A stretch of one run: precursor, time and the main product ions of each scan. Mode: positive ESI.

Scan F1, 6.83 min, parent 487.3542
strong (>30%): 487.3573
medium (5-30%): 391.3395 180.9496 225.1740 265.1112 217.0659 95.0505 183.1667 269.1377 147.1184 450.3276 213.1605 408.3693 270.3122 345.2092 327.2384 451.3278 317.2120

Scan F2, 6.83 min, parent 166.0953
strong (>30%): 166.0972
medium (5-30%): 124.0889 161.9975 124.2305

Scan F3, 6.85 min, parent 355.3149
strong (>30%): 331.3040 332.3064 355.3173 95.0160
medium (5-30%): 349.3085 147.0834 263.2336 336.3045 117.0710 75.0216 95.0353 98.0514 334.7201 85.1025 249.1797 163.1446 333.2975 207.1758

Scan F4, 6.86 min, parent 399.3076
strong (>30%): 399.3080
medium (5-30%): 297.3031 313.2859 341.1950 235.1557 397.2311 191.1776 312.3135 397.3083 184.0771 296.3043 158.1037 381.3031 397.1935 311.2334 397.2703 218.0454 327.0782

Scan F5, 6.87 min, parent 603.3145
strong (>30%): 603.3139
medium (5-30%): 483.3774 349.0284 283.2288 133.9740 105.0672
weak (<5%): 235.8752 113.1335 305.2227 270.1358 239.0895 383.2863 447.2297 189.1336 287.1995 455.3387 516.2615 532.3003

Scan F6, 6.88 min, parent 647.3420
strong (>30%): 647.3392
medium (5-30%): 527.3958
weak (<5%): 187.1354 239.1472 645.3875 363.1903 115.0723 199.1202 596.4420 644.0396 489.3243 558.2976 441.2271 581.3713 133.0867 329.1767 157.0860 439.3576

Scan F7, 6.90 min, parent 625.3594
strong (>30%): 622.0282 545.4016 623.0296 546.4059
medium (5-30%): 547.4178 289.9425 540.0154 435.3293 269.9383 623.4303 411.9808 267.9402 274.9225
weak (<5%): 436.3224 351.9582 433.0086 454.3268 287.9422

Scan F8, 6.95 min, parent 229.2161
strong (>30%): 229.2124
medium (5-30%): 89.0527 103.0746 161.0716 86.1011 181.9453

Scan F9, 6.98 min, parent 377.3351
strong (>30%): 195.1216 107.0702 227.2325 91.0665 133.0844 127.1521 235.0890
medium (5-30%): 179.0151 320.2472 237.1474 137.0589 228.2356 271.2542

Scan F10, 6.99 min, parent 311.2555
strong (>30%): 311.2542
weak (<5%): 120.1023 182.1576 251.1796 197.1543 242.9243 227.2016 191.1850 169.0822 99.0442 124.0295 248.1405 215.1127 219.2161

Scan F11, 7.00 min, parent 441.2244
strong (>30%): 441.2282
medium (5-30%): 439.2936 439.3379 223.1591 225.0975 151.0937 214.0843 199.1516 307.1903 191.1672 383.2777 311.2558 164.9399 425.3522 185.1318
weak (<5%): 395.2918

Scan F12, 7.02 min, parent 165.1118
strong (>30%): 124.0925 86.0077

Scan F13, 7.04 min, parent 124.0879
strong (>30%): 124.0869
weak (<5%): 107.0599

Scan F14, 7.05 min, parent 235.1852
strong (>30%): 179.1134 86.0981 105.0047 99.0470

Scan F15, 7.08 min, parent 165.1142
strong (>30%): 124.0853

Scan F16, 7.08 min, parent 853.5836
strong (>30%): 853.5803
medium (5-30%): 810.0009 831.6188 343.1466 193.0903 836.5681 849.6205 227.1100 486.2439 300.2011 456.3101 661.4546 663.4438 297.1348 433.3379 470.3273 471.2297 344.9271

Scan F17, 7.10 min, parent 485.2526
strong (>30%): 485.2493
medium (5-30%): 468.3445 453.3562 429.1797 376.3111 196.9790 234.1351 143.0708 241.2024 431.2346 195.1213 181.0823
weak (<5%): 402.2014 226.1720 295.2193 361.3335 397.2016 364.3231

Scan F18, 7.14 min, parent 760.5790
strong (>30%): 760.5836
medium (5-30%): 227.1310 177.1096 744.5502 552.3879 87.0421 113.1384 133.0854 591.4271 89.0573 377.2225 184.0715 125.1302 168.0392 468.2619 677.4698 188.0985 699.5620

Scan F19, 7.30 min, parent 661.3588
strong (>30%): 661.3595
medium (5-30%): 541.4125 582.4666 581.4061
weak (<5%): 581.4630 542.4308 457.3550 325.2683 395.3749 172.9933 207.1331 255.1720 497.3841 377.2971 177.1113 235.0847 459.0710 473.3233

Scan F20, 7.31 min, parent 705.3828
strong (>30%): 705.3801
medium (5-30%): 585.4348
weak (<5%): 625.4766 703.4244 625.4135 586.4357 498.3706 309.1284 703.4747 405.2050 326.2745 317.2451 417.2616 583.4984 325.2676 405.2952 453.3852 117.0876

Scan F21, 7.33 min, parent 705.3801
strong (>30%): 705.3809
medium (5-30%): 585.4282
weak (<5%): 586.4803 188.1100 605.4515 103.0721 283.1191 333.1847 703.4416 107.0866 176.0936 125.1277 293.2096 625.4869 133.0827 227.1239 257.1877 307.2261

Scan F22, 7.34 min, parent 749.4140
strong (>30%): 749.4111
medium (5-30%): 629.4584 747.4713 669.5169
weak (<5%): 670.5152 630.4700 746.4379 648.4632 108.0877 115.0740 370.3040 89.0582 434.9907 628.8391 245.1322 729.4507 159.1363 629.6697

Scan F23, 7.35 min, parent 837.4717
strong (>30%): 837.4624
medium (5-30%): 835.5334 737.5310 717.5051 757.5551 243.0559 736.5397 461.2560 531.3799 421.2716 435.2668 535.3743 695.4414 718.5063 99.0782 834.6191 449.2862 195.1437

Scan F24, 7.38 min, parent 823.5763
strong (>30%): 823.5701
weak (<5%): 97.1025 789.5223 819.5801 189.0630 193.0759 131.0845 338.0197 802.6260 454.2600 117.0861 680.5012 771.5446 313.0595 467.3650 542.2784 746.2903 191.1000

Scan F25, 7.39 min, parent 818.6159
strong (>30%): 818.6199
medium (5-30%): 133.0826 189.0911 218.1694 177.1122 221.1124 205.0472 221.1427 222.1426 89.0611 115.0694 270.1917 345.1891 445.2998 229.1607 230.1168 781.5259 195.0967

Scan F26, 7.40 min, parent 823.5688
strong (>30%): 823.5783
medium (5-30%): 820.6306 309.1624 374.2383 820.5103 821.5528 259.1570 117.0896 291.2038 539.4188 390.3052 819.6252 741.4933 275.2029 156.1124 178.1106 443.3070 121.0586

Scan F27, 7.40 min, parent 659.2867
strong (>30%): 245.1341 453.3476 467.3124 455.3646 549.3690 221.1361 113.0616 283.1698 657.4385 215.1162 393.3244 408.3539 216.1410 364.2123 155.0309 205.1164 233.1417 231.1366

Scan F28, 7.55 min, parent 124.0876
strong (>30%): 124.0858
weak (<5%): 115.9643

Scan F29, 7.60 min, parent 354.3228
strong (>30%): 354.3177 331.3010
medium (5-30%): 313.2886 332.3038 131.0913 349.3130 145.1036
weak (<5%): 114.0284 314.2974 303.2692 97.1029 107.0471 111.0624 251.2686 76.0246 351.3335 352.2843

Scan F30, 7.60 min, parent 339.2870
strong (>30%): 339.2857
weak (<5%): 127.1434 321.3191 209.1981 337.2094 167.1370 224.2165 115.0708 169.1984 279.1200 321.2764 165.1616 220.8315 298.1714

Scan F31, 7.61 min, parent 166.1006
strong (>30%): 166.0975
medium (5-30%): 124.0860 125.0858 120.0804

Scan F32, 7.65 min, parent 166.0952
strong (>30%): 166.0991
medium (5-30%): 124.0911 123.1162 148.0479 149.0892

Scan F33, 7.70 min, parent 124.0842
strong (>30%): 124.0870
medium (5-30%): 124.0366
weak (<5%): 124.4533 124.2858

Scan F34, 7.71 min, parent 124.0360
strong (>30%): 124.0372
medium (5-30%): 116.9686

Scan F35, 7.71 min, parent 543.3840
strong (>30%): 543.3887
medium (5-30%): 245.1424 541.3656 289.1090 540.3765 248.9161 272.7814 323.1111 441.3140 205.1916 153.0876 197.1846 465.3476 303.1644 527.3856 233.1539 509.1361 177.1245

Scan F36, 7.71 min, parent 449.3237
strong (>30%): 449.3273
medium (5-30%): 99.0776 447.3062 196.1538 97.0651 233.1518 357.9334 447.1945 180.0768 407.2404 346.1363
weak (<5%): 413.3070 147.1117 237.1580 432.3495 301.0948 408.3165

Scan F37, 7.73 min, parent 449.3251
strong (>30%): 449.3271 447.3341 187.1486
medium (5-30%): 247.0691 337.2791 447.2728 433.2884 159.0801 139.0295 367.3380 383.3341 319.1781 265.1577 368.2326 429.3610 447.3844

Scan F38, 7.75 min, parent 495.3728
strong (>30%): 87.0441 493.3231 195.1783 244.1805 125.0944 315.2310 233.0228 181.1217 381.2751 379.2540 278.8029 345.2354 478.3746 475.3982 177.1670 279.1573 463.3494 217.1407

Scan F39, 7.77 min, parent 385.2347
strong (>30%): 385.2388
medium (5-30%): 383.2853 247.0290 236.1270 137.0590 383.4416 287.1219 152.1463 313.2938
weak (<5%): 284.0997

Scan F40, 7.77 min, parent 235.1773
strong (>30%): 235.1794
medium (5-30%): 86.0953 111.0918

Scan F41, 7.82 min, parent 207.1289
strong (>30%): 165.1144 95.0859 166.0986
medium (5-30%): 191.0961

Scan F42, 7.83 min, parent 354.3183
strong (>30%): 354.3180 331.3035
medium (5-30%): 332.3060 313.2936 349.3148 333.3071 117.0756 95.0180 113.0770 131.0912
weak (<5%): 107.0524 147.0819 314.2938 97.0122 251.2731

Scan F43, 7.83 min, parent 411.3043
strong (>30%): 411.3102
medium (5-30%): 181.0869 395.3493 97.0994 273.0096 171.1138 409.1787 409.2183
weak (<5%): 157.0863 253.2520 143.0654 393.3381 299.2863 303.2629 219.1679 285.2544 273.2539

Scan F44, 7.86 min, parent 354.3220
strong (>30%): 331.2979 332.3042
medium (5-30%): 313.2908 349.3155 147.0873 314.2959 311.2755 333.3021 131.0903 177.0959 113.0765 349.3527 127.0963
weak (<5%): 195.2076 115.0598 101.0403 257.2185 131.0476

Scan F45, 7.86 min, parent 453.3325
strong (>30%): 453.3293
medium (5-30%): 175.1478 309.2774 451.3512 149.0983 349.2005 225.1632 317.1461
weak (<5%): 147.0645 288.2803 407.3032

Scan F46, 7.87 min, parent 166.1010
strong (>30%): 166.0974 124.0838
medium (5-30%): 151.0128 125.0767 123.0440 124.0179 125.1337

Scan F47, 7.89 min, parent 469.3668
strong (>30%): 469.3610 189.1651 451.3513 175.1481 119.0839 203.1784
medium (5-30%): 187.1486 207.1790 133.1038 263.2012 452.3686 353.2502 185.1245 392.3324 286.2130 201.1656 97.0988 190.1635

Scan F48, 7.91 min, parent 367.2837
strong (>30%): 367.2820
medium (5-30%): 295.2490 161.1336 197.0706 365.1929 365.2249 341.2586 320.1126

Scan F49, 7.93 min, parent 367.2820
strong (>30%): 367.2862
medium (5-30%): 365.3133 215.9930 309.1433 324.3212 225.1108 101.0581 331.2973 350.2090 171.1131 241.1058 332.0716 259.1972
weak (<5%): 115.9099 115.0896

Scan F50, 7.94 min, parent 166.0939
strong (>30%): 166.0963
medium (5-30%): 124.0851 125.0916 125.0680 120.0773
weak (<5%): 121.0694 126.8289

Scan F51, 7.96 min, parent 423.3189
strong (>30%): 423.3240
medium (5-30%): 231.1052 209.0876 167.1044 163.1448 187.1496 175.1492 405.3582 229.1839 223.1295 147.1195
weak (<5%): 324.2393

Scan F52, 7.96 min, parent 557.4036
strong (>30%): 557.3995
medium (5-30%): 212.1309 211.1290 297.2335 497.3326 83.0614 406.2195 252.1668 353.3131 519.3876 555.3445 227.1210 215.1632 315.2842 189.1111 521.2668
weak (<5%): 223.0649 249.1231

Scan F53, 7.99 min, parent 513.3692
strong (>30%): 513.3762
medium (5-30%): 297.2119
weak (<5%): 234.1174 163.0680 479.3613 209.1128 339.2990 439.3226 259.1277 177.1298 173.1564 273.2246 263.1713 315.1271 429.2816 511.3220 251.1475 453.3329

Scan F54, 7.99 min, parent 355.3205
strong (>30%): 331.3025 332.3030
medium (5-30%): 313.2901 353.3065 99.0628 349.3076 333.3055 314.2911 131.0886 165.1693 113.0749 133.0895 95.0152 135.0841 253.2847 189.1625 294.2708 231.2083

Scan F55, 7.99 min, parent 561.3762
strong (>30%): 561.3779
medium (5-30%): 559.4017 559.5275 414.2828 149.0652 185.1248 295.0180 209.1122 367.2773 175.1306 304.1675 147.0883 381.0478
weak (<5%): 282.2740 163.1118 177.0862 203.0721 409.3273

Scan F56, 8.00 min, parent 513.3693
strong (>30%): 513.3768
medium (5-30%): 113.1011 297.2190 339.2264 511.3740 436.3598 493.3745
weak (<5%): 169.1151 139.0760 511.3406 380.2606 453.3206 97.0592 95.0534 456.3297 355.2421 231.1205 391.3238

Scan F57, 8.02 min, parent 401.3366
strong (>30%): 401.3379
medium (5-30%): 399.2508 119.0884 109.1047 225.1630 399.3089 179.1011 159.1174 171.1147 399.3561 297.2944 197.1354 273.0795 211.1317 385.3416 313.2786 263.2023 285.1791

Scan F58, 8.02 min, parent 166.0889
strong (>30%): 124.0858
medium (5-30%): 125.0920 149.0844 120.0815 164.0827 107.0906 125.1670

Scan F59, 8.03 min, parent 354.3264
strong (>30%): 331.3018
medium (5-30%): 313.2952 113.0787 332.3046 349.3126 99.0628 147.0819 131.0901 149.0783
weak (<5%): 117.0728 100.0640 113.0251 271.2498 324.1577 267.2462 118.0702 127.0903 129.0668

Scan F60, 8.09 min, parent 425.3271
strong (>30%): 425.3293
medium (5-30%): 125.0617 143.0716 423.3290
weak (<5%): 267.2764 282.2891 324.3195 179.1880 97.0637 141.1237 423.2322 406.3674 215.0590 91.0518 159.1144 408.4010 113.0584 257.2322

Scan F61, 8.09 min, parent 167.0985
strong (>30%): 124.0905 151.0101
medium (5-30%): 167.1020

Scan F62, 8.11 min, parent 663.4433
strong (>30%): 663.4507
medium (5-30%): 407.1982 175.0957 209.0832 661.4837 204.1818 189.1266 132.1036 191.1816 643.5945 504.3315 95.0844 299.2725 359.1850 171.0131 369.2314 307.1535 347.2154

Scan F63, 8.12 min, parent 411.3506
strong (>30%): 227.1833 303.1859 409.2655 173.1345 127.0674 409.1971 315.2634 338.2950 306.1386 294.2328 125.0168 267.1152 409.2267 391.3317 310.2781 365.9558 351.1600

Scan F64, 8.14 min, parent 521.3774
strong (>30%): 521.3787
medium (5-30%): 274.9224 209.1165 339.2383 519.4066 300.0745 254.1390 464.2075 465.2146 115.0763 283.1745 519.3566 487.3522 168.0354 209.9744 472.8367 199.1916 421.1910

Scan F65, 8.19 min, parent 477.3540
strong (>30%): 477.3517
medium (5-30%): 268.1865 475.4187 285.0995 102.0642 363.2642 364.1774 437.1678 327.1475 475.3776 307.1863

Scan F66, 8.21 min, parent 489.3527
strong (>30%): 233.1136 489.3514
medium (5-30%): 487.3752 102.0683 146.1043 232.2131 270.1504 313.2167 303.0894 413.2563 251.1168 487.3170 212.0439
weak (<5%): 429.3315 441.7836 487.4107

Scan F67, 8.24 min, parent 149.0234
strong (>30%): 149.0197
medium (5-30%): 121.0322 93.0337 113.7947

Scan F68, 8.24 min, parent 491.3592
strong (>30%): 233.1129 489.3524 100.1141
medium (5-30%): 361.1943 465.8543 101.0715 386.3397 473.3220 305.1360 473.4160 474.3017 486.0519

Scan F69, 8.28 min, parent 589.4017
strong (>30%): 589.4069
medium (5-30%): 126.0272 587.3958 587.4321 261.1903 296.2052 131.0588 427.3538 445.3420 570.2921 177.0875 251.1314 289.1372 165.1338 571.4070 333.1683 586.4410
weak (<5%): 269.1741

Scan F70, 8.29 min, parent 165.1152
strong (>30%): 165.1154 124.0842
medium (5-30%): 103.0527 125.0717 120.0864

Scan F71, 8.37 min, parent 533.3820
strong (>30%): 533.3835
medium (5-30%): 124.0874 113.0974 341.3438 531.3759 489.2227 277.0734 476.0330 425.2386 283.1788 359.9302 432.3467 271.1157 371.8014 401.3795 211.0944 403.2092 529.1973

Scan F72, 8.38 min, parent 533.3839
strong (>30%): 533.3840
medium (5-30%): 115.0783 167.1039 263.1588 217.1947 218.8148 498.3964 221.1320 353.1394 279.1872 305.1340 531.3675
weak (<5%): 167.0628 489.3733 530.7524 527.5772 531.4550

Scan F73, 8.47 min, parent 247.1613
strong (>30%): 124.0876
medium (5-30%): 206.1417 190.0559 125.0854 107.9650
weak (<5%): 124.8633

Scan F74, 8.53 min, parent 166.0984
strong (>30%): 166.0965
medium (5-30%): 124.0893
weak (<5%): 151.0084 149.0826 125.0936

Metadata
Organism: Homo sapiens
MS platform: maXis
Preparation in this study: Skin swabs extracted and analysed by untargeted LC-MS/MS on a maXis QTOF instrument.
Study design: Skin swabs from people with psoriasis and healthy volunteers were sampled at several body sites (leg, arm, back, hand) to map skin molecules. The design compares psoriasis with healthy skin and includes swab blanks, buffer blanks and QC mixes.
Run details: clinical group: healthy; material: skin swab
Title: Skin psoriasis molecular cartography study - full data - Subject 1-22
